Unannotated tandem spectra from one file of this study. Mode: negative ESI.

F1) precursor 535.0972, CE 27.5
96.959 = 100
85.028 = 2

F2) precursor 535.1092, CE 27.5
82.953 = 100
165.018 = 80
287.056 = 29
491.119 = 22
137.023 = 7
109.028 = 4
93.033 = 4
83.024 = 3
80.915 = 3
121.028 = 3
135.044 = 3

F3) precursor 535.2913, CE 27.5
59.012 = 100
101.023 = 10
71.012 = 9
161.045 = 6
85.028 = 5
475.271 = 4
89.023 = 4
113.023 = 4
73.028 = 3

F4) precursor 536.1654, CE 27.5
194.048 = 100
79.956 = 15

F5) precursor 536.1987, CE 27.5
492.209 = 100
128.034 = 69
102.055 = 43
363.166 = 32
59.012 = 25
321.156 = 21
71.012 = 12
146.045 = 11
159.102 = 11
474.196 = 11
101.023 = 8
303.144 = 6
406.210 = 6
85.028 = 5
141.091 = 5
73.028 = 5
84.044 = 4
89.023 = 4

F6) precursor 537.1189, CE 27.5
135.044 = 100
151.003 = 95
128.034 = 91
287.056 = 84
249.055 = 42
171.077 = 25
107.012 = 18
127.086 = 9
125.023 = 8
120.011 = 7
65.002 = 7
86.024 = 6
231.044 = 6
83.012 = 4
153.066 = 4
215.067 = 4
90.984 = 3
344.107 = 3

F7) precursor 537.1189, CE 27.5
135.044 = 100
151.003 = 95
128.034 = 91
287.056 = 84
249.055 = 42
171.077 = 25
107.012 = 18
127.086 = 9
125.023 = 8
120.011 = 7
65.002 = 7
86.024 = 6
231.044 = 6
83.012 = 4
153.066 = 4
215.067 = 4
90.984 = 3
344.107 = 3

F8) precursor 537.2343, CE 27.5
59.012 = 100
73.028 = 27
101.023 = 24
71.012 = 17
57.033 = 8
231.139 = 7
113.023 = 7
89.023 = 7
83.012 = 7
271.171 = 6
289.181 = 5
161.045 = 5
85.028 = 5
87.007 = 4
119.034 = 3
83.049 = 3
137.096 = 3
493.242 = 3

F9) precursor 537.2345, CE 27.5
59.012 = 100
73.028 = 26
101.023 = 23
71.012 = 20
83.012 = 8
89.023 = 7
113.023 = 7
57.033 = 7
289.183 = 6
231.140 = 6
271.171 = 6
85.028 = 5
451.237 = 5
131.035 = 4
123.081 = 4
161.045 = 4
493.247 = 4
151.884 = 3

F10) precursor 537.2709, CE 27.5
59.012 = 100
101.023 = 3
73.028 = 3

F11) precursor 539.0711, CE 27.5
96.959 = 100
193.050 = 7
134.036 = 2
79.956 = 2

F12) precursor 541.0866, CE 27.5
96.959 = 100
163.039 = 5
119.049 = 4
443.121 = 2

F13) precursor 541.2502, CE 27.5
281.112 = 100
179.034 = 24
263.102 = 17
135.044 = 17
128.034 = 13
237.122 = 9
100.039 = 6
150.016 = 5
96.959 = 4
235.106 = 4
72.008 = 3
168.015 = 3
503.139 = 3
130.086 = 2
180.038 = 2
167.043 = 2
152.032 = 2

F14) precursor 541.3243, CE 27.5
88.987 = 100
89.023 = 44
60.992 = 12
96.959 = 6
87.007 = 5
88.003 = 4

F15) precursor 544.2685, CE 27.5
152.995 = 100
78.958 = 45
457.237 = 17
96.968 = 6
171.005 = 4
544.270 = 3

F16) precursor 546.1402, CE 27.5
96.959 = 100
345.041 = 7
307.093 = 4

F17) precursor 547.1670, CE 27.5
299.114 = 100
59.012 = 66
89.023 = 50
71.012 = 32
119.034 = 27
119.049 = 25
101.023 = 24
341.125 = 20
113.023 = 20
179.055 = 11
281.103 = 7
85.028 = 6
163.039 = 4
143.034 = 4
131.033 = 3
73.028 = 3
161.045 = 3
443.159 = 3

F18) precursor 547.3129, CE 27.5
251.202 = 100
253.093 = 14
59.012 = 13
101.023 = 2

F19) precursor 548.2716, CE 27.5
61.987 = 100
250.189 = 2

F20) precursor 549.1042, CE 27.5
121.028 = 100
165.018 = 45
549.104 = 23
197.060 = 3
181.066 = 2
417.098 = 2

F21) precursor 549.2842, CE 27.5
253.217 = 100
59.013 = 20
253.093 = 12
346.103 = 5
300.263 = 5
206.867 = 4
57.023 = 4

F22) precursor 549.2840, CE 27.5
277.216 = 100
59.013 = 47
219.974 = 46
151.818 = 46
201.176 = 43

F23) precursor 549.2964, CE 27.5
96.959 = 100
79.956 = 2

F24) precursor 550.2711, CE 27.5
275.202 = 100
500.278 = 43
78.958 = 11
251.202 = 8
59.012 = 7
242.079 = 6
231.212 = 5
168.042 = 2
224.069 = 2
476.276 = 2

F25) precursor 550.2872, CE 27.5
61.987 = 100
252.205 = 3

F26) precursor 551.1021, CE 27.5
303.049 = 100
185.021 = 52
119.049 = 51
59.012 = 24
307.083 = 14
205.050 = 14
161.060 = 14
163.039 = 13
89.023 = 12
101.023 = 12
71.012 = 12
73.028 = 9
113.023 = 9
145.028 = 9
425.110 = 8
179.055 = 4
133.065 = 3
85.028 = 3

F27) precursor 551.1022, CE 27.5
185.021 = 100
303.049 = 94
119.049 = 84
163.039 = 35
307.082 = 19
425.109 = 19
145.028 = 9
121.028 = 7
447.092 = 6
203.032 = 5
117.034 = 5
199.038 = 4
227.033 = 4
61.987 = 4
128.034 = 3
96.959 = 3
118.041 = 2
133.029 = 2

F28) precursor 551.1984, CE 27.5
59.012 = 100
89.023 = 64
71.012 = 50
101.023 = 48
113.023 = 35
303.048 = 31
73.028 = 30
119.034 = 29
185.021 = 20
119.049 = 19
179.055 = 17
161.045 = 16
85.028 = 12
163.039 = 9
128.034 = 8
83.012 = 8
131.034 = 6
307.083 = 6

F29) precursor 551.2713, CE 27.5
507.281 = 100
59.012 = 38
447.260 = 20
465.270 = 14
101.023 = 12
71.012 = 11
85.028 = 9
73.028 = 6
285.207 = 5
83.012 = 5
508.284 = 4
113.023 = 4
429.248 = 4
303.216 = 4
129.090 = 2

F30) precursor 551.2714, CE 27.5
507.281 = 100
59.012 = 89
101.023 = 11
71.012 = 10
85.028 = 8
465.269 = 7
128.034 = 6
73.028 = 5
489.271 = 5
405.250 = 5
508.287 = 4
83.012 = 4
113.023 = 3
99.008 = 3
96.959 = 2
447.261 = 2
146.045 = 2
161.044 = 2

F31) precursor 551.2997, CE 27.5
279.234 = 100
255.234 = 85
533.814 = 69
408.233 = 62
383.931 = 60
61.987 = 50

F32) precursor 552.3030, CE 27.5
61.987 = 100
254.221 = 3
253.217 = 2

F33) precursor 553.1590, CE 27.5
96.959 = 100
59.012 = 4
79.956 = 2

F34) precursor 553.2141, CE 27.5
449.203 = 100
467.213 = 82
59.012 = 75
71.012 = 34
101.023 = 32
85.028 = 20
113.023 = 19
73.028 = 14
305.161 = 12
89.023 = 8
509.226 = 8
83.012 = 8
161.044 = 6
99.007 = 5
287.151 = 5
87.007 = 4
119.034 = 4
143.034 = 4

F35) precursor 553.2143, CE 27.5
467.213 = 100
59.012 = 89
101.023 = 66
71.012 = 59
509.222 = 40
113.023 = 29
85.028 = 28
305.161 = 24
89.023 = 24
161.044 = 20
347.171 = 19
73.028 = 14
83.013 = 13
133.013 = 10
119.034 = 9
99.008 = 8
449.203 = 6
128.034 = 5

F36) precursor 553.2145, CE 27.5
59.012 = 100
467.213 = 98
509.224 = 59
71.012 = 53
101.023 = 52
89.023 = 42
124.015 = 39
113.023 = 24
85.028 = 24
449.202 = 23
119.033 = 20
161.045 = 15
235.082 = 13
83.012 = 10
96.959 = 10
73.028 = 9
179.056 = 9
125.023 = 8

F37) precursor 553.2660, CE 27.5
59.012 = 100
101.023 = 3

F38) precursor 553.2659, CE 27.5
59.012 = 100
451.234 = 2

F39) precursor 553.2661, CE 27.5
59.012 = 100

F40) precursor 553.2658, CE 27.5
59.012 = 100
73.028 = 8
101.023 = 7
71.013 = 4
113.023 = 4
57.033 = 2
96.959 = 2
149.045 = 2

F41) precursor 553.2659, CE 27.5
59.012 = 100
73.028 = 6
101.023 = 5
71.012 = 2

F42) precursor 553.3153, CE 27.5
256.237 = 100
255.232 = 88
281.249 = 80
257.239 = 70
61.987 = 48
352.002 = 31
59.013 = 26
101.023 = 25
56.014 = 22
74.007 = 21

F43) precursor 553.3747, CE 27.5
255.233 = 100
197.118 = 96
553.375 = 87
179.107 = 35
315.145 = 17
241.108 = 13
161.096 = 10
69.033 = 9
297.134 = 8
151.112 = 7
223.097 = 5
125.096 = 5
123.080 = 3
71.049 = 3
256.236 = 3
153.128 = 2

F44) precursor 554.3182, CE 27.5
61.987 = 100
256.236 = 5
255.233 = 4
257.239 = 3

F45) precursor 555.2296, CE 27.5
451.219 = 100
469.229 = 52
59.012 = 51
71.012 = 26
101.023 = 25
85.028 = 16
113.023 = 13
73.028 = 11
307.176 = 8
83.012 = 8
511.238 = 7
161.045 = 5
111.007 = 5
89.023 = 5
121.028 = 4
125.023 = 4
99.007 = 4
143.034 = 4

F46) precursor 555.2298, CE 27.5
451.219 = 100
59.012 = 74
469.228 = 58
101.023 = 30
71.012 = 30
85.028 = 19
307.177 = 15
113.023 = 11
73.028 = 10
511.240 = 10
89.023 = 9
83.012 = 7
141.016 = 6
99.008 = 5
161.045 = 5
451.282 = 5
69.033 = 4
159.030 = 4

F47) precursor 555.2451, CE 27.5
59.012 = 100
73.028 = 67
231.139 = 55
101.023 = 50
57.033 = 36
71.012 = 32
109.065 = 22
83.012 = 16
113.023 = 15
121.065 = 13
229.123 = 11
161.044 = 11
89.023 = 9
83.049 = 9
149.044 = 6
189.128 = 6
131.034 = 5
289.181 = 5

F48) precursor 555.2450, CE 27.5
59.012 = 100
73.028 = 73
101.023 = 52
231.139 = 42
71.012 = 33
57.033 = 29
109.065 = 20
83.012 = 17
113.023 = 15
96.959 = 12
161.045 = 10
89.023 = 10
229.123 = 9
121.065 = 9
83.049 = 7
149.044 = 6
85.028 = 5
131.034 = 5

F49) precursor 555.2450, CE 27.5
59.012 = 100
73.028 = 53
101.023 = 40
71.012 = 24
231.139 = 19
57.033 = 15
83.012 = 13
109.064 = 10
113.023 = 10
161.044 = 8
89.023 = 7
229.123 = 5
121.065 = 5
83.049 = 5
131.034 = 4
149.044 = 4
85.028 = 3
143.034 = 3

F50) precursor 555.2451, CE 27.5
59.012 = 100
71.012 = 20
101.023 = 18
73.028 = 17
113.023 = 12
89.023 = 12
409.142 = 9
469.245 = 6
128.034 = 6
96.959 = 5
161.045 = 5
57.033 = 4
83.013 = 4
85.028 = 4
511.253 = 4
119.033 = 3
427.149 = 3
451.233 = 3

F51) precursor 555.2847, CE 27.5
555.285 = 100
80.964 = 59
225.007 = 17
94.979 = 15
164.985 = 10
79.956 = 8
152.985 = 7
71.012 = 7
122.974 = 6
78.985 = 6
148.990 = 5
134.975 = 4
255.233 = 4
206.996 = 4
106.980 = 3
299.044 = 3
125.023 = 3
85.028 = 3

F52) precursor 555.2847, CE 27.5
555.285 = 100
80.964 = 57
225.007 = 18
94.979 = 14
164.985 = 10
79.956 = 8
152.985 = 8
71.012 = 6
122.974 = 6
148.990 = 5
134.975 = 5
78.984 = 5
106.979 = 4
206.996 = 3
255.233 = 3
125.023 = 3
101.023 = 3
87.007 = 3

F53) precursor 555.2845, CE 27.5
555.284 = 100
80.964 = 61
61.987 = 27
225.007 = 16
94.979 = 15
164.985 = 11
79.956 = 9
71.012 = 7
78.984 = 6
152.985 = 6
148.990 = 6
134.974 = 5
299.044 = 4
85.028 = 3
106.979 = 3
122.974 = 3
206.996 = 3
87.007 = 2

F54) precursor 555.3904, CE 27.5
255.233 = 100
225.113 = 95
555.390 = 68
181.123 = 65
207.102 = 52
243.124 = 44
317.161 = 33
99.007 = 26
163.112 = 25
199.133 = 20
125.096 = 17
299.150 = 14
71.049 = 9
97.064 = 6
97.028 = 5
123.080 = 4
57.033 = 3

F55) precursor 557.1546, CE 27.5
96.959 = 100
59.012 = 3
267.092 = 3
309.102 = 2
415.198 = 2
453.143 = 2
411.132 = 2

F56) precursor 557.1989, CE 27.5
135.029 = 100
75.007 = 20
297.061 = 13
128.034 = 8
259.130 = 7
130.086 = 7
179.034 = 5
89.023 = 5
161.023 = 4
133.028 = 2

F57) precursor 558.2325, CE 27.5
78.958 = 100
282.039 = 49
558.232 = 41
96.968 = 24
240.027 = 4

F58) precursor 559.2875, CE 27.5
559.287 = 100
128.034 = 77
102.055 = 31
301.202 = 16
430.245 = 14
283.191 = 11
59.012 = 10
96.959 = 9
146.045 = 9
221.191 = 8
265.181 = 7
386.256 = 6
324.252 = 4
84.044 = 3
71.012 = 3
541.274 = 3
412.232 = 3
101.023 = 3

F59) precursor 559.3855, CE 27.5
559.387 = 100
75.007 = 70
255.234 = 15
72.992 = 12
185.118 = 5
229.109 = 5
321.155 = 4
61.987 = 3
201.113 = 3
356.091 = 3
239.236 = 2
303.145 = 2
59.013 = 2

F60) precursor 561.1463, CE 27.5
59.012 = 100
71.012 = 62
89.023 = 43
101.023 = 42
113.023 = 34
107.049 = 32
119.034 = 31
245.066 = 25
517.155 = 25
125.023 = 24
85.028 = 23
161.044 = 18
143.034 = 17
99.007 = 15
124.015 = 14
365.109 = 14
151.039 = 13
97.028 = 11

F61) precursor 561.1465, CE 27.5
517.157 = 100
59.012 = 96
71.012 = 92
85.028 = 67
113.023 = 65
99.007 = 58
107.049 = 55
101.023 = 43
143.034 = 42
151.039 = 37
89.023 = 31
365.110 = 21
161.045 = 17
203.056 = 16
125.024 = 16
83.013 = 15
161.024 = 14
323.100 = 13

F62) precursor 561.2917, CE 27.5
75.007 = 100

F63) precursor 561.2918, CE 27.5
307.192 = 100
209.118 = 73
325.202 = 49
253.093 = 31
171.102 = 24
543.282 = 22
59.012 = 20
561.291 = 18
153.091 = 16
289.181 = 15
197.118 = 12
61.987 = 11
185.117 = 9
89.023 = 8
101.023 = 8
71.012 = 7
474.211 = 6
113.023 = 6

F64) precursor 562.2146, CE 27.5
518.225 = 100
128.034 = 90
102.055 = 52
389.182 = 38
59.012 = 22
347.171 = 21
146.045 = 18
71.012 = 14
500.214 = 11
101.023 = 11
185.117 = 8
73.028 = 6
96.959 = 5
89.023 = 4
84.044 = 4
113.023 = 3
432.226 = 3
329.161 = 3

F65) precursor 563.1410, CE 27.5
163.039 = 100
135.029 = 99
119.049 = 48
96.959 = 22
75.007 = 20
281.067 = 18
89.023 = 12
117.018 = 11
59.012 = 10
87.007 = 8
299.115 = 7
71.012 = 5
73.028 = 4
101.023 = 3
72.992 = 3
315.109 = 3
128.034 = 2

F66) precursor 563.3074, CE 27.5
75.007 = 100

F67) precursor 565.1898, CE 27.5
96.959 = 100
287.002 = 16
199.969 = 4
183.992 = 4
226.003 = 2

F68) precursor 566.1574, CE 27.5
61.987 = 100

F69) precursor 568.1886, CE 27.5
59.012 = 100
274.093 = 79
89.023 = 45
207.087 = 34
101.023 = 16
249.098 = 13
71.012 = 9
96.959 = 8
113.023 = 6
232.083 = 4
161.045 = 4
73.028 = 4
83.012 = 3
100.039 = 3
128.034 = 3
85.028 = 3
99.007 = 3
330.764 = 3

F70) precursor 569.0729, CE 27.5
569.073 = 100
325.035 = 55
297.041 = 24
351.015 = 14
151.003 = 7
295.025 = 6
189.055 = 6
269.046 = 6
133.028 = 4
107.012 = 4
199.040 = 3
173.024 = 3
217.050 = 3
285.040 = 3
323.020 = 2
65.002 = 2
211.039 = 2
174.031 = 2

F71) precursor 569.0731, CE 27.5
569.073 = 100
403.046 = 47
417.064 = 34
165.018 = 30
59.012 = 17
391.047 = 13
96.959 = 13
325.038 = 7
347.058 = 7
125.024 = 6
151.003 = 6
137.024 = 5
211.041 = 5
317.049 = 4
73.028 = 4
269.009 = 4
133.028 = 4
173.025 = 4

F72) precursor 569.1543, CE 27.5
96.959 = 100
79.956 = 2
59.012 = 2

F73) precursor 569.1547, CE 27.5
96.959 = 100
59.012 = 2

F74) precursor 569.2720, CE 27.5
135.029 = 100
297.062 = 24
75.007 = 18
179.034 = 7
161.023 = 5
89.023 = 4
311.078 = 4

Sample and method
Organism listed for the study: Physcomitrium patens
MS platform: Q Exactive
Title: Reference metabolome of Physcomitrium patens, several tissues, redundant spectra removed
